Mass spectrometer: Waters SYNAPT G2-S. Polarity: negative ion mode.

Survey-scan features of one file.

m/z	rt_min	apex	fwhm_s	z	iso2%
381.234	13.45	7.9e2	187	-	-
377.274	13.45	7.8e2	390	-	-
609.560	13.50	1.5e4	26	1	9
599.531	13.50	3.4e3	35	1	36
118.924	13.50	9.2e2	715	-	-
626.549	13.50	7.6e2	55	-	-
677.548	13.50	7.5e2	17	-	-
367.231	13.50	7.4e2	119	-	-
395.263	13.50	6.8e2	47	-	-
421.228	13.50	5.9e2	151	-	-
600.380	13.50	5.4e2	67	-	-
501.316	13.58	1.3e4	49	1	5
221.085	13.58	2.0e3	55	-	-
515.332	13.58	1.6e3	55	1	-
164.928	13.58	1.2e3	741	-	-
505.339	13.58	1.0e3	81	1	-
463.312	13.58	6.6e2	52	-	-
207.069	13.58	6.3e2	116	-	-
413.236	13.58	5.8e2	70	-	-
723.538	13.58	5.2e2	52	-	-
235.101	13.63	3.5e3	43	-	-
491.360	13.63	3.1e3	55	1	18
821.634	13.63	1.9e3	17	1	24
299.259	13.63	1.8e3	46	1	-
473.284	13.63	1.5e3	168	1	-
804.109	13.63	1.1e3	14	-	-
253.218	13.63	1.1e3	52	-	-
805.107	13.63	1.0e3	14	-	-
1063.653	13.63	9.9e2	70	1	36
431.191	13.63	8.0e2	119	-	-
544.317	13.63	7.3e2	52	-	-
267.159	13.63	6.8e2	50	-	-
249.116	13.63	6.7e2	93	-	-
726.391	13.63	6.5e2	72	-	-
721.544	13.63	6.2e2	78	-	-
763.537	13.63	6.2e2	29	-	-
441.205	13.63	5.8e2	29	-	-
257.213	13.63	5.8e2	35	-	-
571.349	13.63	5.1e2	49	-	-
695.549	13.68	7.3e3	23	1	12
